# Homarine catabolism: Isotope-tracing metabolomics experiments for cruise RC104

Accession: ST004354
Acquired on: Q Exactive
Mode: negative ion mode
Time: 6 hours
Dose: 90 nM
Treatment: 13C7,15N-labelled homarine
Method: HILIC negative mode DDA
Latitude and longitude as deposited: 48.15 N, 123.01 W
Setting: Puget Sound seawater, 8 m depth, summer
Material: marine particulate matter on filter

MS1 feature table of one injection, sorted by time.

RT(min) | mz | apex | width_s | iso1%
13.09 | 256.2359 | 2.1e4 | 34 | -
13.11 | 61.0005 | 1.1e5 | 19 | -
13.11 | 92.0241 | 1.0e5 | 9 | -
13.11 | 145.0508 | 1.0e5 | 9 | -
13.11 | 148.0505 | 7.2e4 | 20 | -
13.11 | 123.0551 | 6.6e4 | 27 | -
13.11 | 122.0347 | 6.2e4 | 10 | -
13.11 | 131.0351 | 5.7e4 | 11 | -
13.11 | 163.0615 | 5.7e4 | 10 | -
13.11 | 121.0507 | 5.4e4 | 10 | -
13.11 | 150.0662 | 5.0e4 | 10 | -
13.11 | 118.0398 | 5.0e4 | 10 | -
13.11 | 98.0234 | 4.8e4 | 189 | -
13.11 | 157.0509 | 4.7e4 | 9 | -
13.11 | 124.0504 | 4.3e4 | 10 | -
13.11 | 159.0666 | 4.0e4 | 11 | -
13.11 | 145.0131 | 3.8e4 | 20 | -
13.11 | 175.0616 | 3.7e4 | 6 | -
13.11 | 171.0667 | 3.7e4 | 8 | -
13.11 | 121.0395 | 3.6e4 | 6 | -
13.11 | 147.0665 | 3.4e4 | 9 | -
13.11 | 220.9158 | 2.8e4 | 37 | -
13.11 | 93.0081 | 2.8e4 | 8 | -
13.11 | 275.1248 | 2.5e4 | 17 | -
13.11 | 189.0773 | 2.3e4 | 11 | -
13.11 | 127.0501 | 2.0e4 | 14 | -
13.11 | 271.9003 | 1.9e4 | 10 | -
13.11 | 190.0725 | 1.6e4 | 23 | -
13.11 | 273.9249 | 1.6e4 | 40 | -
13.11 | 161.0460 | 1.5e4 | 17 | -
13.11 | 173.0459 | 1.4e4 | 17 | -
13.11 | 140.0454 | 1.2e4 | 17 | -
13.11 | 160.9533 | 1.2e4 | 27 | -
13.11 | 326.8752 | 1.2e4 | 29 | -
13.11 | 164.0455 | 1.2e4 | 15 | -
13.11 | 133.0395 | 1.2e4 | 30 | -
13.13 | 61.9980 | 2.6e4 | 40 | -
13.13 | 146.0236 | 2.3e4 | 40 | -
13.13 | 156.9384 | 1.9e4 | 115 | -
13.13 | 172.0618 | 1.7e4 | 18 | -
13.13 | 195.0292 | 1.6e4 | 21 | -
13.13 | 123.0187 | 1.5e4 | 13 | -
13.13 | 135.0664 | 1.4e4 | 18 | -
13.15 | 61.1148 | 7.0e4 | 14 | -
13.15 | 101.0231 | 3.2e4 | 38 | -
13.15 | 136.8619 | 2.5e4 | 29 | -
13.15 | 288.8977 | 1.5e4 | 12 | -
13.17 | 61.0360 | 3.1e4 | 36 | -
13.17 | 117.0908 | 1.8e4 | 46 | -
13.17 | 203.9282 | 1.3e4 | 17 | -
13.20 | 246.9121 | 1.6e4 | 11 | -
13.20 | 99.9244 | 1.4e4 | 10 | -
13.22 | 145.0508 | 7.2e4 | 13 | -
13.22 | 177.0395 | 2.3e4 | 27 | -
13.22 | 265.9096 | 1.9e4 | 12 | -
13.22 | 94.9124 | 1.6e4 | 42 | -
13.22 | 96.9104 | 1.5e4 | 35 | -
13.22 | 295.8871 | 1.4e4 | 13 | -
13.22 | 212.3618 | 1.3e4 | 16 | -
13.24 | 61.0183 | 2.4e4 | 29 | -
13.24 | 200.9529 | 1.5e4 | 40 | -
13.24 | 221.1539 | 1.5e4 | 51 | -
13.25 | 253.9021 | 2.1e4 | 32 | -
13.25 | 273.1566 | 2.1e4 | 18 | -
13.25 | 211.9115 | 1.4e4 | 9 | -
13.27 | 61.0169 | 4.4e4 | 4 | -
13.27 | 271.9003 | 1.9e4 | 13 | -
13.27 | 239.9487 | 1.2e4 | 8 | -
13.30 | 198.9553 | 5.5e4 | 113 | -
13.30 | 154.0863 | 1.6e4 | 51 | -
13.30 | 61.0140 | 1.4e4 | 16 | -
13.30 | 296.8973 | 1.3e4 | 14 | -
13.30 | 61.0062 | 1.3e4 | 10 | -
13.32 | 301.1626 | 3.2e4 | 13 | -
13.32 | 146.0964 | 1.9e4 | 85 | -
13.32 | 159.0289 | 1.4e4 | 20 | -
13.32 | 317.9022 | 1.3e4 | 13 | -
13.34 | 207.9523 | 4.3e4 | 109 | -
13.34 | 212.1311 | 3.6e4 | 18 | -
13.36 | 256.9462 | 4.8e4 | 107 | -
13.36 | 230.9667 | 2.8e4 | 62 | -
13.39 | 254.9125 | 1.6e4 | 21 | -
13.41 | 61.0003 | 9.2e4 | 6 | -
13.41 | 61.1150 | 7.4e4 | 12 | -
13.41 | 211.2790 | 4.2e4 | 13 | -
13.41 | 288.9577 | 1.5e4 | 97 | -
13.41 | 244.9248 | 1.4e4 | 9 | -
13.43 | 175.0238 | 9.6e4 | 19 | -
13.43 | 259.1408 | 2.9e4 | 13 | -
13.43 | 173.0823 | 1.7e4 | 19 | -
13.45 | 263.9113 | 2.4e4 | 24 | -
13.45 | 215.0820 | 1.9e4 | 78 | -
13.45 | 340.9160 | 1.4e4 | 10 | -
13.45 | 224.9270 | 1.3e4 | 15 | -
13.47 | 131.0337 | 2.8e4 | 20 | -
13.47 | 144.9743 | 2.6e4 | 120 | -
13.49 | 82.0046 | 4.4e4 | 12 | -
13.49 | 190.9178 | 3.9e4 | 119 | -
13.49 | 119.0238 | 2.2e4 | 26 | -
13.49 | 161.0458 | 2.0e4 | 25 | -
13.49 | 296.8974 | 1.3e4 | 19 | -
13.52 | 136.8618 | 1.7e4 | 23 | -
13.52 | 306.8994 | 1.5e4 | 65 | -
13.52 | 211.0664 | 1.3e4 | 26 | -
13.54 | 94.9629 | 4.4e4 | 102 | -
13.54 | 212.1313 | 3.3e4 | 27 | -
13.54 | 245.9133 | 3.1e4 | 92 | -
13.54 | 258.9438 | 2.6e4 | 22 | -
13.54 | 133.0395 | 2.1e4 | 15 | -
13.54 | 158.9553 | 1.3e4 | 40 | -
13.54 | 91.9797 | 1.3e4 | 9 | -
13.56 | 211.7862 | 1.3e4 | 32 | -
13.56 | 212.3622 | 1.2e4 | 37 | -
13.58 | 148.0505 | 9.5e4 | 6 | -
13.58 | 120.0554 | 9.2e4 | 7 | -
13.58 | 122.0347 | 8.6e4 | 6 | -
13.58 | 133.0508 | 7.2e4 | 5 | -
13.58 | 131.0351 | 6.0e4 | 10 | -
13.58 | 157.0509 | 5.7e4 | 9 | -
13.58 | 95.0237 | 5.6e4 | 13 | -
13.58 | 118.0398 | 5.0e4 | 14 | -
13.58 | 107.0237 | 4.9e4 | 14 | -
13.58 | 110.0346 | 4.9e4 | 18 | -
13.58 | 159.0666 | 4.4e4 | 16 | -
13.58 | 147.0665 | 4.3e4 | 12 | -
13.58 | 171.0666 | 4.1e4 | 12 | -
13.58 | 66.0084 | 3.4e4 | 9 | -
13.58 | 125.0344 | 3.1e4 | 5 | -
13.58 | 144.0556 | 2.9e4 | 23 | -
13.58 | 177.0772 | 2.5e4 | 15 | -
13.58 | 93.0080 | 2.5e4 | 19 | -
13.58 | 146.0348 | 2.2e4 | 10 | -
13.58 | 160.0506 | 2.1e4 | 12 | -
13.58 | 108.0554 | 2.1e4 | 28 | -
13.58 | 117.0193 | 1.9e4 | 10 | -
13.58 | 172.0618 | 1.9e4 | 15 | -
13.58 | 202.0725 | 1.9e4 | 26 | -
13.58 | 134.0712 | 1.8e4 | 15 | -
13.58 | 165.0772 | 1.6e4 | 12 | -
13.58 | 120.0193 | 1.6e4 | 10 | -
13.58 | 119.0602 | 1.5e4 | 28 | -
13.58 | 161.0822 | 1.5e4 | 13 | -
13.58 | 61.0025 | 1.3e4 | 10 | -
13.58 | 110.0234 | 1.2e4 | 10 | -
13.60 | 145.0508 | 1.1e5 | 6 | -
13.60 | 130.0398 | 5.0e4 | 13 | -
13.60 | 90.0084 | 4.0e4 | 9 | -
13.60 | 186.0776 | 3.3e4 | 12 | -
13.60 | 175.0616 | 3.2e4 | 17 | -
13.60 | 173.0460 | 1.6e4 | 15 | -
13.60 | 212.1221 | 1.3e4 | 10 | -
13.60 | 61.0039 | 1.3e4 | 37 | -
13.60 | 198.0779 | 1.2e4 | 17 | -
13.62 | 208.9491 | 4.1e4 | 84 | -
13.62 | 122.0316 | 1.3e4 | 23 | -
13.64 | 61.0004 | 1.0e5 | 5 | -
13.64 | 356.8937 | 2.3e4 | 45 | -
13.64 | 275.9076 | 1.9e4 | 21 | -
13.64 | 146.9648 | 1.2e4 | 39 | -
13.66 | 212.1232 | 1.9e4 | 36 | -
13.66 | 163.0237 | 1.7e4 | 28 | -
13.66 | 295.8871 | 1.4e4 | 19 | -
13.66 | 239.9490 | 1.3e4 | 16 | -
13.69 | 242.4231 | 1.8e4 | 48 | -
13.69 | 194.9692 | 1.2e4 | 19 | -
13.71 | 61.1149 | 6.9e4 | 6 | -
13.71 | 115.0024 | 3.5e4 | 31 | -
13.71 | 265.9097 | 2.6e4 | 10 | -
13.71 | 152.9850 | 2.6e4 | 9 | -
13.71 | 137.0265 | 2.4e4 | 22 | -
13.71 | 283.8796 | 1.7e4 | 19 | -
13.71 | 284.2673 | 1.5e4 | 196 | -
13.71 | 340.9160 | 1.2e4 | 46 | -
13.73 | 181.0133 | 1.8e4 | 26 | -
13.75 | 100.9843 | 9.9e4 | 188 | -
13.75 | 261.9128 | 1.8e4 | 52 | -
13.77 | 149.9616 | 4.7e4 | 120 | -
13.77 | 240.9457 | 1.8e4 | 17 | -
13.77 | 136.8619 | 1.4e4 | 18 | -
13.79 | 145.0508 | 8.1e4 | 5 | -
13.79 | 134.0164 | 1.6e4 | 20 | -
13.82 | 174.9734 | 3.6e4 | 89 | -
13.82 | 266.9198 | 1.6e4 | 18 | -
13.82 | 96.0077 | 1.5e4 | 13 | -
13.83 | 61.0363 | 2.7e4 | 15 | -
13.83 | 80.0104 | 2.6e4 | 51 | -
13.83 | 152.9850 | 2.2e4 | 7 | -
13.83 | 63.9912 | 1.8e4 | 28 | -
13.85 | 145.0509 | 8.7e4 | 4 | -
13.85 | 144.0555 | 1.7e4 | 10 | -
13.85 | 123.0187 | 1.7e4 | 31 | -
13.85 | 92.9660 | 1.6e4 | 24 | -
13.88 | 94.9917 | 5.2e4 | 59 | -
13.88 | 91.9798 | 1.2e4 | 9 | -
13.90 | 280.9051 | 2.7e4 | 37 | -
13.90 | 88.0027 | 2.2e4 | 48 | -
13.90 | 129.0545 | 1.5e4 | 14 | -
13.90 | 334.8639 | 1.4e4 | 13 | -
13.90 | 242.9214 | 1.3e4 | 9 | -
13.93 | 141.0002 | 6.9e4 | 46 | -
13.93 | 212.1311 | 3.9e4 | 23 | -
13.93 | 314.8807 | 2.5e4 | 45 | -
13.93 | 298.9030 | 2.1e4 | 49 | -
13.93 | 275.4091 | 1.5e4 | 15 | -
13.94 | 92.0492 | 3.6e4 | 111 | -
13.94 | 211.0664 | 1.5e4 | 19 | -
13.96 | 143.9777 | 1.7e4 | 30 | -
13.96 | 199.1695 | 1.6e4 | 146 | -
13.96 | 264.9102 | 1.2e4 | 28 | -
13.99 | 253.9022 | 2.0e4 | 54 | -
13.99 | 211.9118 | 1.4e4 | 9 | -
14.01 | 214.9330 | 4.7e4 | 64 | -
14.01 | 164.9384 | 3.1e4 | 105 | -
14.01 | 270.0653 | 1.5e4 | 22 | -
14.01 | 282.8976 | 1.4e4 | 20 | -
14.01 | 263.8998 | 1.2e4 | 28 | -
14.03 | 211.2785 | 4.4e4 | 15 | -
14.03 | 146.0236 | 2.6e4 | 44 | -
14.03 | 262.9012 | 2.2e4 | 30 | -
14.03 | 275.9073 | 1.5e4 | 9 | -
14.03 | 200.9529 | 1.3e4 | 37 | -
14.05 | 145.0508 | 6.2e4 | 8 | -
14.05 | 131.0351 | 3.7e4 | 4 | -
14.05 | 304.8860 | 1.8e4 | 27 | -
14.05 | 246.9293 | 1.6e4 | 46 | -
14.05 | 93.0080 | 1.5e4 | 14 | -
14.05 | 212.2362 | 1.5e4 | 8 | -
14.07 | 61.0168 | 4.5e4 | 6 | -
14.07 | 203.9282 | 1.9e4 | 37 | -
14.07 | 172.0618 | 1.7e4 | 11 | -
14.07 | 190.9511 | 1.5e4 | 21 | -
14.09 | 142.9797 | 2.8e4 | 27 | -
14.09 | 142.9620 | 2.6e4 | 82 | -
14.09 | 300.9236 | 1.5e4 | 58 | -
14.09 | 103.9189 | 1.3e4 | 58 | -
14.12 | 133.0314 | 2.8e4 | 92 | -
14.13 | 143.1066 | 3.0e4 | 192 | -
14.13 | 116.9385 | 2.4e4 | 20 | -
14.13 | 283.8796 | 1.8e4 | 25 | -
14.13 | 240.9456 | 1.3e4 | 27 | -
14.13 | 286.8879 | 1.3e4 | 37 | -
14.16 | 180.9571 | 6.1e4 | 97 | -
14.16 | 149.0080 | 2.5e4 | 24 | -
14.16 | 372.8711 | 1.7e4 | 22 | -
14.16 | 61.1153 | 1.6e4 | 10 | -
14.16 | 61.0202 | 1.2e4 | 9 | -
14.18 | 145.0508 | 4.4e4 | 6 | -
14.18 | 208.9491 | 3.7e4 | 30 | -
14.18 | 326.8749 | 1.5e4 | 20 | -
14.18 | 152.9537 | 1.3e4 | 5 | -
14.20 | 87.0186 | 1.4e4 | 131 | -
14.20 | 290.9220 | 1.4e4 | 34 | -
14.20 | 61.0256 | 1.3e4 | 12 | -
14.22 | 188.9535 | 6.1e4 | 108 | 20
14.22 | 322.9180 | 2.0e4 | 93 | -
14.22 | 295.8870 | 1.7e4 | 23 | -
14.22 | 92.9742 | 1.4e4 | 17 | -
14.22 | 271.9004 | 1.2e4 | 16 | -
14.24 | 156.9420 | 1.1e5 | 110 | -
14.24 | 61.0003 | 9.1e4 | 10 | -
14.24 | 259.0221 | 1.6e4 | 15 | -
14.24 | 282.8974 | 1.3e4 | 14 | -
14.24 | 129.0545 | 1.3e4 | 17 | -
14.26 | 272.9239 | 5.8e4 | 50 | -
14.26 | 211.2789 | 4.2e4 | 13 | -
14.26 | 61.0162 | 2.8e4 | 4 | -
14.26 | 107.0237 | 2.5e4 | 23 | -
14.26 | 241.9228 | 2.1e4 | 14 | -
14.26 | 358.8908 | 1.2e4 | 15 | -
14.26 | 220.9158 | 1.2e4 | 12 | -
14.26 | 94.9124 | 1.2e4 | 24 | -
14.28 | 172.9759 | 1.1e5 | 113 | -
14.28 | 222.9293 | 5.5e4 | 104 | -
14.28 | 232.9641 | 1.5e4 | 13 | -
14.31 | 94.9916 | 5.1e4 | 17 | -
14.31 | 257.9470 | 2.4e4 | 113 | -
14.31 | 316.9011 | 1.9e4 | 106 | -
14.33 | 238.9481 | 4.9e4 | 71 | -
14.33 | 222.9142 | 2.4e4 | 31 | -
14.33 | 135.9815 | 2.0e4 | 19 | -
14.33 | 211.7862 | 1.4e4 | 12 | -
14.33 | 212.9272 | 1.2e4 | 17 | -
14.35 | 155.9992 | 3.4e4 | 36 | -
14.35 | 338.8955 | 1.9e4 | 74 | -
14.37 | 212.0175 | 3.8e4 | 34 | -
14.37 | 157.1223 | 3.6e4 | 191 | -
14.37 | 136.8619 | 1.3e4 | 33 | -
14.37 | 116.0340 | 1.3e4 | 40 | -
14.37 | 212.3614 | 1.2e4 | 17 | -
14.37 | 248.9648 | 1.2e4 | 6 | -
14.39 | 150.9583 | 5.1e4 | 74 | -
14.39 | 131.0349 | 4.9e4 | 9 | -
14.39 | 174.9401 | 4.2e4 | 107 | -
14.39 | 256.8901 | 2.2e4 | 22 | -
14.39 | 122.9663 | 2.1e4 | 17 | -
14.39 | 144.0556 | 2.1e4 | 10 | -
14.39 | 283.6310 | 2.0e4 | 203 | -
14.39 | 108.0554 | 1.7e4 | 9 | -
14.39 | 164.0455 | 1.7e4 | 15 | -
14.39 | 114.9850 | 1.7e4 | 15 | -
14.41 | 94.9916 | 5.9e4 | 10 | -
14.41 | 110.0346 | 4.5e4 | 13 | -
14.41 | 66.0084 | 3.4e4 | 5 | -
14.41 | 125.0344 | 2.5e4 | 9 | -
14.41 | 119.0238 | 2.2e4 | 8 | -
14.41 | 187.0616 | 2.1e4 | 6 | -
14.41 | 96.0077 | 2.0e4 | 23 | -
14.41 | 177.0772 | 1.9e4 | 9 | -
14.41 | 113.0343 | 1.8e4 | 17 | -
14.41 | 116.0241 | 1.8e4 | 10 | -
14.41 | 138.0297 | 1.7e4 | 5 | -
14.41 | 116.9582 | 1.6e4 | 43 | -
14.41 | 133.0395 | 1.5e4 | 7 | -
14.41 | 135.0664 | 1.2e4 | 5 | -
14.43 | 99.0186 | 4.3e4 | 18 | -
14.43 | 157.0107 | 1.3e4 | 19 | -
14.45 | 176.9316 | 6.6e4 | 7 | -
14.45 | 210.9073 | 5.3e4 | 7 | -
14.45 | 118.0034 | 1.3e4 | 13 | -
14.50 | 137.9395 | 9.6e4 | 5 | -
14.50 | 116.9272 | 3.6e4 | 21 | -
14.52 | 133.0508 | 8.9e4 | 5 | -
14.52 | 134.0347 | 8.6e4 | 14 | -
14.57 | 87.0438 | 6.5e4 | 8 | -
14.63 | 157.0147 | 1.1e5 | 104 | -
14.63 | 76.9687 | 8.0e4 | 20 | -
14.68 | 123.7224 | 1.1e5 | 17 | -
14.70 | 123.6998 | 1.0e5 | 13 | -
14.73 | 205.1592 | 1.1e5 | 305 | -
14.91 | 76.9686 | 8.1e4 | 15 | -
14.93 | 61.0364 | 1.1e5 | 5 | -
14.93 | 63.9994 | 6.1e4 | 5 | -
14.93 | 212.0172 | 5.0e4 | 18 | -
14.95 | 73.0282 | 4.7e4 | 9 | -
14.97 | 254.8938 | 4.1e4 | 8 | -
14.99 | 148.0505 | 1.1e5 | 16 | -
14.99 | 150.0662 | 7.4e4 | 10 | -
15.02 | 163.0615 | 1.1e5 | 9 | -
15.02 | 154.9645 | 9.4e4 | 11 | -
15.02 | 218.8938 | 5.3e4 | 7 | -
15.04 | 283.2639 | 5.4e4 | 286 | -
15.08 | 101.0594 | 5.5e4 | 24 | -
15.08 | 63.9994 | 3.8e4 | 4 | -
15.10 | 66.0084 | 5.8e4 | 10 | -
15.10 | 108.0190 | 4.8e4 | 11 | -
15.10 | 434.8128 | 3.7e4 | 11 | -
15.10 | 93.0081 | 3.4e4 | 14 | -
15.10 | 172.0618 | 2.6e4 | 10 | -
15.10 | 199.1695 | 1.6e4 | 27 | -
15.12 | 128.0341 | 1.8e4 | 19 | -
15.14 | 89.0231 | 3.2e4 | 17 | -
15.14 | 434.8007 | 3.1e4 | 8 | -
15.16 | 272.8542 | 3.2e4 | 23 | -
15.16 | 135.0552 | 2.1e4 | 15 | -
15.18 | 117.0180 | 4.4e4 | 25 | -
15.18 | 336.8460 | 2.6e4 | 10 | -
15.18 | 392.7909 | 1.7e4 | 14 | -
15.20 | 137.9397 | 7.4e4 | 14 | -
15.20 | 187.0617 | 1.8e4 | 18 | -
15.20 | 456.7830 | 1.4e4 | 11 | -
15.22 | 256.8765 | 3.3e4 | 32 | -
15.24 | 254.8561 | 1.9e4 | 22 | -
15.24 | 114.9004 | 1.4e4 | 56 | -
15.24 | 358.8152 | 1.4e4 | 16 | -
15.24 | 211.9089 | 1.3e4 | 19 | -
15.27 | 278.8713 | 1.8e4 | 16 | -
15.29 | 131.0351 | 5.4e4 | 6 | -
15.29 | 216.0883 | 1.6e4 | 38 | -
15.33 | 376.8131 | 1.4e4 | 22 | -
15.35 | 194.9298 | 8.4e4 | 64 | -
15.35 | 238.8782 | 4.5e4 | 24 | -
15.35 | 258.8740 | 1.6e4 | 17 | -
15.37 | 121.0282 | 2.9e4 | 13 | -
15.39 | 145.0509 | 1.1e5 | 20 | -
15.39 | 131.0351 | 4.9e4 | 4 | -
15.39 | 186.0776 | 3.6e4 | 20 | -
15.39 | 93.0164 | 2.4e4 | 38 | -
15.39 | 235.1208 | 2.2e4 | 33 | -
15.39 | 61.0163 | 2.1e4 | 8 | -
15.39 | 61.1153 | 2.0e4 | 9 | -
15.39 | 256.9462 | 1.6e4 | 14 | -
15.39 | 134.8637 | 1.6e4 | 60 | -
15.39 | 212.8764 | 1.5e4 | 8 | -
15.39 | 108.9362 | 1.3e4 | 15 | -
15.41 | 107.0431 | 5.8e4 | 20 | -
15.41 | 198.0778 | 1.8e4 | 21 | -
15.44 | 296.8689 | 2.2e4 | 39 | -
15.46 | 61.0360 | 2.7e4 | 21 | -
15.46 | 256.8903 | 1.5e4 | 15 | -
15.46 | 116.0191 | 1.3e4 | 44 | -
15.49 | 116.0340 | 2.1e4 | 7 | -
15.49 | 76.9867 | 1.9e4 | 9 | -
15.49 | 190.0725 | 1.6e4 | 25 | -
15.49 | 150.0297 | 1.5e4 | 20 | -
15.49 | 135.0300 | 1.4e4 | 16 | -
15.49 | 117.0193 | 1.3e4 | 28 | -
15.51 | 212.0174 | 3.7e4 | 29 | -
15.51 | 110.0234 | 2.1e4 | 18 | -
15.51 | 312.8468 | 1.6e4 | 46 | -
15.52 | 61.0008 | 7.5e4 | 12 | -
